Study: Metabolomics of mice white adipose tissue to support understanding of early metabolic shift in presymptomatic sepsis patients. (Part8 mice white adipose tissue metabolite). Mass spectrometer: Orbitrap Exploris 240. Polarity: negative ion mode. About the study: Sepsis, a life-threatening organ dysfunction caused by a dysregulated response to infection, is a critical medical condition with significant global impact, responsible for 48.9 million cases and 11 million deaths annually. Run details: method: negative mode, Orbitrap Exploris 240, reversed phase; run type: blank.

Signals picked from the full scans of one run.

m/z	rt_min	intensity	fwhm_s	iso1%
158.012	1.23	9.4e4	2	-
104.021	1.23	7.2e4	2	-
228.886	1.23	5.7e4	3	-
251.002	1.23	5.5e4	3	-
220.986	1.23	4.8e4	2	-
179.015	1.23	4.6e4	3	-
230.883	1.23	3.9e4	3	-
206.004	1.23	3.7e4	3	-
248.943	1.23	3.5e4	3	-
221.851	1.23	3.0e4	8	-
195.921	1.23	3.0e4	3	-
148.984	1.23	2.8e4	3	-
239.911	1.24	1.1e5	3	-
176.979	1.24	1.0e5	5	-
231.879	1.24	7.9e4	3	-
249.940	1.24	7.9e4	3	-
205.932	1.24	6.5e4	3	-
238.914	1.24	5.1e4	3	-
194.990	1.24	4.2e4	4	-
194.907	1.24	3.4e4	4	-
151.914	1.24	3.4e4	4	-
251.938	1.24	3.3e4	4	-
238.997	1.24	3.2e4	3	-
175.983	1.24	2.5e4	4	-
184.879	1.25	5.8e4	5	-
223.849	1.25	3.3e4	4	-
222.903	1.25	2.7e4	4	-
85.947	1.29	6.7e4	8	-
169.907	1.31	6.9e4	16	-
158.908	1.31	3.7e4	10	-
218.868	1.31	3.2e4	9	-
293.885	1.32	9.5e4	8	-
210.879	1.32	5.4e4	8	-
216.871	1.32	3.8e4	6	-
148.879	1.33	8.8e4	8	-
265.890	1.33	8.8e4	8	-
171.879	1.33	4.6e4	9	-
295.882	1.33	3.7e4	10	-
130.936	1.33	2.7e4	12	-
267.887	1.34	3.1e4	8	-
656.715	1.36	8.5e4	9	-
102.934	1.37	8.5e4	16	-
225.933	1.37	4.2e4	3	-
110.976	1.37	3.1e4	4	-
179.928	1.38	9.5e4	3	-
189.957	1.38	4.5e4	3	-
199.936	1.38	3.6e4	20	-
143.952	1.38	3.0e4	11	-
187.861	1.39	1.0e5	5	-
164.836	1.39	1.0e5	4	-
349.868	1.39	8.5e4	5	-
257.914	1.39	8.1e4	14	-
197.890	1.39	7.3e4	6	-
232.931	1.39	7.2e4	8	12
189.858	1.39	6.8e4	5	-
315.085	1.39	6.2e4	3	-
212.882	1.39	6.0e4	6	-
207.976	1.39	5.4e4	45	-
210.950	1.39	5.3e4	7	-
360.082	1.39	4.8e4	3	-
228.960	1.39	4.4e4	7	-
246.955	1.39	4.2e4	3	-
150.983	1.39	4.1e4	10	-
297.042	1.39	4.1e4	3	-
185.845	1.39	3.9e4	5	-
308.864	1.39	3.8e4	11	-
258.916	1.39	3.7e4	8	-
461.015	1.39	3.6e4	3	-
100.905	1.39	3.5e4	6	-
209.927	1.39	3.3e4	7	-
152.978	1.39	3.0e4	8	-
298.835	1.39	2.8e4	6	-
175.942	1.39	2.7e4	9	-
94.917	1.39	2.6e4	3	-
210.885	1.40	8.1e4	6	-
138.907	1.40	7.6e4	5	-
183.848	1.40	7.0e4	4	-
339.838	1.40	6.1e4	4	25
153.900	1.40	5.9e4	6	-
92.920	1.40	5.4e4	4	-
238.858	1.40	5.4e4	4	-
248.887	1.40	4.8e4	5	-
207.919	1.40	4.7e4	5	-
163.929	1.40	4.5e4	5	-
193.877	1.40	4.0e4	6	-
149.887	1.40	3.3e4	4	-
240.855	1.40	3.1e4	6	-
204.897	1.40	2.7e4	6	-
344.866	1.41	1.1e5	16	-
98.907	1.41	8.9e4	7	-
159.869	1.41	7.4e4	8	-
326.830	1.41	7.2e4	8	-
275.880	1.41	5.3e4	102	-
232.764	1.41	4.4e4	10	-
138.860	1.41	4.2e4	8	-
234.761	1.41	2.8e4	8	-
237.924	1.42	4.6e4	3	-
254.976	1.42	2.9e4	2	-
343.995	1.44	8.8e4	11	-
416.797	1.44	3.5e4	28	-
334.838	1.45	5.5e4	12	20
275.919	1.54	8.2e4	156	-
119.907	1.54	4.0e4	6	-
220.909	1.55	9.1e4	30	-
498.785	1.55	9.0e4	9	23
158.908	1.55	8.6e4	5	-
160.893	1.55	8.3e4	3	-
159.894	1.55	8.2e4	3	-
125.899	1.55	8.2e4	33	-
146.931	1.55	7.8e4	7	-
469.781	1.55	6.9e4	3	-
156.895	1.55	6.3e4	4	-
136.902	1.55	5.5e4	35	-
190.888	1.55	5.2e4	3	-
161.926	1.55	4.9e4	10	-
181.907	1.55	4.5e4	5	-
164.895	1.55	4.5e4	5	-
158.893	1.55	4.3e4	3	-
346.865	1.55	4.3e4	22	-
114.918	1.55	4.0e4	4	-
161.894	1.55	4.0e4	4	-
188.888	1.55	3.8e4	3	-
654.720	1.55	3.7e4	7	61
342.825	1.55	3.6e4	7	-
187.889	1.55	3.6e4	3	-
191.936	1.55	3.6e4	4	-
332.796	1.55	3.5e4	13	-
261.851	1.55	3.1e4	16	-
467.787	1.55	3.0e4	3	-
244.884	1.55	2.8e4	29	-
213.918	1.55	2.7e4	12	-
457.784	1.55	2.5e4	12	-
123.878	1.57	1.1e5	20	-
242.887	1.57	9.3e4	154	-
240.872	1.57	6.1e4	33	-
216.870	1.57	3.9e4	25	-
455.758	1.57	3.4e4	157	-
228.846	1.58	8.5e4	20	-
295.882	1.58	4.4e4	23	-
255.861	1.59	3.2e4	5	-
267.848	1.64	3.4e4	28	-
210.884	1.64	3.2e4	6	-
482.790	1.66	3.6e4	26	-
208.934	1.69	2.9e4	31	-
119.907	1.71	3.9e4	7	-
228.960	1.74	2.7e4	47	-
117.936	1.75	4.7e4	18	-
208.935	1.76	3.1e4	7	-
123.878	1.77	1.1e5	11	-
85.947	1.77	6.5e4	10	-
554.720	1.82	3.0e4	8	-
134.988	1.83	9.7e4	68	-
210.884	1.83	3.6e4	15	-
484.789	1.85	3.6e4	31	-
193.877	1.85	2.9e4	10	-
316.801	1.85	2.7e4	8	-
238.858	1.85	2.5e4	9	-
207.919	1.88	2.6e4	12	-
221.947	1.89	5.6e4	30	-
178.880	1.89	4.3e4	6	-
126.881	1.90	9.5e4	19	-
326.830	1.90	7.2e4	24	-
183.848	1.90	4.4e4	11	-
189.858	1.90	3.4e4	7	-
258.916	1.90	2.9e4	23	-
185.845	1.90	2.8e4	7	-
187.861	1.91	5.5e4	10	-
211.918	1.93	4.0e4	32	-
216.871	1.94	3.9e4	6	-
148.879	1.95	1.0e5	155	-
177.957	1.95	3.2e4	28	-
157.863	1.96	5.6e4	153	-
257.819	1.97	7.3e4	28	-
199.805	1.97	5.8e4	24	-
267.848	1.97	3.5e4	51	-
165.844	1.99	9.3e4	141	-
223.840	1.99	2.7e4	38	-
230.843	2.00	5.7e4	74	-
179.842	2.00	4.1e4	93	-
177.845	2.00	3.8e4	61	-
259.816	2.00	2.8e4	20	-
167.928	2.00	2.6e4	34	-
255.822	2.01	8.2e4	28	-
168.836	2.03	3.8e4	26	-
201.889	2.03	2.6e4	18	-
257.857	2.09	3.3e4	78	-
201.957	2.10	6.1e4	3	-
213.889	2.10	4.7e4	4	-
157.968	2.10	3.7e4	3	-
215.886	2.10	3.5e4	3	-
223.918	2.10	2.9e4	4	-
143.884	2.11	1.1e5	153	-
145.881	2.15	7.2e4	125	-
101.934	2.19	8.5e4	3	-
163.897	2.19	6.5e4	4	-
134.895	2.19	6.3e4	3	-
115.921	2.19	6.3e4	3	-
99.926	2.19	6.1e4	3	-
130.936	2.19	5.4e4	3	-
121.904	2.19	4.9e4	5	-
200.851	2.19	3.2e4	11	-
174.926	2.19	3.1e4	14	-
147.947	2.19	3.1e4	3	-
145.923	2.19	2.7e4	5	-
102.934	2.20	7.1e4	10	-
214.893	2.21	2.7e4	33	-
145.941	2.29	4.9e4	55	-
195.907	2.33	4.2e4	153	-
218.868	2.34	3.7e4	26	-
660.710	2.34	2.5e4	38	-
217.871	2.35	3.0e4	6	-
101.934	2.36	9.3e4	3	-
115.921	2.36	7.5e4	3	-
134.895	2.36	7.4e4	4	-
99.926	2.36	7.2e4	3	-
163.897	2.36	6.7e4	3	-
171.879	2.36	6.3e4	153	-
121.904	2.36	5.7e4	5	-
130.936	2.36	5.7e4	5	-
98.939	2.36	4.8e4	5	-
147.947	2.36	4.2e4	5	-
199.851	2.36	2.9e4	5	-
241.914	2.36	2.6e4	7	-
107.907	2.38	2.7e4	108	-
102.934	2.39	8.4e4	5	-
173.876	2.44	4.3e4	125	-
178.880	2.46	3.2e4	13	-
136.863	2.50	1.1e5	47	-
151.897	2.53	4.3e4	157	-
217.871	2.55	3.4e4	5	-
218.868	2.56	3.4e4	42	-
216.872	2.61	4.3e4	6	-
102.934	2.69	7.6e4	17	-
163.897	2.69	6.7e4	4	-
101.934	2.69	6.4e4	4	-
210.879	2.69	6.4e4	128	-
130.936	2.69	6.3e4	3	-
115.921	2.69	6.1e4	7	-
285.853	2.69	5.9e4	29	-
134.895	2.69	5.7e4	3	-
121.904	2.69	5.0e4	5	-
98.939	2.69	3.7e4	4	-
127.942	2.69	2.5e4	9	-
102.934	2.76	8.2e4	11	-
216.870	2.78	4.6e4	40	-
521.774	2.86	2.9e4	13	-
283.856	2.93	8.5e4	30	-
163.897	2.94	8.9e4	5	-
134.895	2.94	8.8e4	2	-
115.921	2.94	8.3e4	3	-
99.926	2.94	7.3e4	3	-
121.905	2.94	6.7e4	5	-
130.936	2.94	5.4e4	4	-
203.844	2.94	5.1e4	67	-
199.851	2.94	4.2e4	4	-
147.947	2.94	3.3e4	5	-
208.934	2.98	2.6e4	8	-
146.931	3.01	3.4e4	8	-
146.931	3.11	4.0e4	35	-
141.913	3.16	6.4e4	158	-
267.887	3.16	4.7e4	56	-
102.934	3.18	7.9e4	31	-
309.856	3.23	5.8e4	155	-
455.787	3.23	4.0e4	114	-
218.868	3.28	3.4e4	29	-
255.861	3.29	3.0e4	15	-
123.878	3.34	1.1e5	44	-
119.908	3.34	6.6e4	9	-
99.926	3.34	3.0e4	5	-
218.869	3.34	2.8e4	8	-
163.897	3.34	2.7e4	10	-
101.934	3.34	2.6e4	11	-
217.871	3.35	3.3e4	26	-
134.895	3.35	3.2e4	10	-
216.871	3.38	4.1e4	4	-
469.782	3.40	3.0e4	112	-
654.720	3.49	3.2e4	62	-
554.720	3.49	3.0e4	10	-
158.939	3.53	2.8e4	18	-
130.936	3.54	3.5e4	11	-
171.904	3.54	3.1e4	98	-
208.935	3.54	2.8e4	19	-
216.870	3.55	4.2e4	19	-
119.908	3.59	9.6e4	6	-
101.934	3.59	4.2e4	6	-
134.895	3.64	2.8e4	11	-
115.921	3.69	3.4e4	4	-
265.890	3.71	1.1e5	155	-
85.947	3.71	8.4e4	14	-
216.871	3.71	3.7e4	29	-
218.868	3.72	3.2e4	15	-
554.720	3.74	3.2e4	13	-
453.786	3.77	8.7e4	111	-
646.686	3.77	3.3e4	26	-
420.790	3.77	2.9e4	13	-
155.910	3.78	6.0e4	166	-
482.790	3.79	4.1e4	13	-
484.790	3.79	3.9e4	44	-
210.884	3.79	3.4e4	10	-
556.720	3.79	2.6e4	30	-
145.941	3.81	5.8e4	92	-
611.718	3.81	4.0e4	40	40
216.871	3.86	3.9e4	8	-
218.868	3.92	3.0e4	5	-
119.908	3.93	4.8e4	4	-
217.871	3.93	2.8e4	19	-
99.926	3.93	2.5e4	5	-
218.868	3.97	2.9e4	4	-
213.918	4.00	7.3e4	7	-
434.011	4.00	3.5e4	8	-
751.867	4.00	2.6e4	8	-
593.936	4.00	2.5e4	7	-
604.949	4.00	2.5e4	6	-
274.859	4.02	8.0e4	85	-
302.063	4.02	8.0e4	6	-
267.012	4.02	8.0e4	6	-
403.008	4.02	7.9e4	7	-
103.920	4.02	6.7e4	85	-
343.031	4.02	6.6e4	7	-
229.937	4.02	4.5e4	8	-
89.941	4.02	4.1e4	6	-
320.864	4.02	4.0e4	10	-
106.944	4.02	3.7e4	9	-
309.070	4.02	3.3e4	6	-
143.952	4.02	3.3e4	9	-
560.939	4.02	3.1e4	6	-
273.049	4.02	2.8e4	5	-
506.168	4.02	2.6e4	3	-
475.376	4.03	9.8e4	3	-
424.235	4.03	9.4e4	4	-
702.096	4.03	8.6e4	4	30
298.050	4.03	8.0e4	6	-
397.215	4.03	7.0e4	4	-
188.941	4.03	7.0e4	10	17
302.989	4.03	5.4e4	6	-
326.206	4.03	5.3e4	3	-
484.189	4.03	5.2e4	3	-
543.158	4.03	5.1e4	3	-
589.370	4.03	5.1e4	3	-
383.232	4.03	4.9e4	3	-
300.992	4.03	4.6e4	6	-
397.277	4.03	4.5e4	4	-
638.309	4.03	4.5e4	3	-
393.202	4.03	4.3e4	4	-
548.939	4.03	4.0e4	7	-
327.084	4.03	3.9e4	6	-
443.220	4.03	3.7e4	3	-
185.947	4.03	3.6e4	8	-
902.614	4.03	3.6e4	3	-
239.088	4.03	3.2e4	3	-
345.028	4.03	2.7e4	6	-
439.207	4.03	2.5e4	3	-
335.229	4.04	9.0e4	4	-
432.011	4.04	9.0e4	5	-
416.201	4.04	6.8e4	3	-
266.023	4.04	6.2e4	4	-
369.189	4.04	6.0e4	3	-
398.006	4.04	5.5e4	4	-
140.150	4.04	5.4e4	5	-
233.051	4.04	5.3e4	4	-
230.047	4.04	4.9e4	4	-
474.370	4.04	4.5e4	3	-
344.039	4.04	4.3e4	3	-
256.119	4.04	3.2e4	5	-
527.163	4.04	3.2e4	4	-
335.055	4.04	3.2e4	6	-
303.071	4.04	3.1e4	4	-
299.058	4.04	3.0e4	4	-
268.020	4.04	3.0e4	4	-
526.156	4.04	2.9e4	3	-
293.082	4.04	2.7e4	4	-
242.091	4.04	2.6e4	5	-
589.942	4.04	2.6e4	7	-
334.239	4.04	2.6e4	3	-
440.019	4.04	2.5e4	4	-
128.878	4.05	1.1e5	7	-
378.212	4.05	1.1e5	4	-
349.868	4.05	1.0e5	7	17
493.211	4.05	9.6e4	5	-
240.076	4.05	7.8e4	5	-
424.217	4.05	7.6e4	3	-
187.861	4.05	5.7e4	10	-
145.941	4.05	5.3e4	12	-
87.925	4.05	5.2e4	8	-
330.072	4.05	5.2e4	5	-
447.206	4.05	5.0e4	5	-
377.223	4.05	4.1e4	3	-
92.920	4.05	3.8e4	8	-
442.016	4.05	3.0e4	6	-
292.034	4.05	2.9e4	6	-
282.071	4.05	2.8e4	4	-
701.091	4.05	2.7e4	3	-
431.003	4.05	2.6e4	6	-
392.980	4.05	2.5e4	6	-
274.038	4.06	7.3e4	6	-
164.836	4.06	6.6e4	8	-
339.838	4.06	4.9e4	8	-
352.054	4.06	4.3e4	6	-
283.061	4.06	4.0e4	4	-
189.858	4.06	3.8e4	8	-
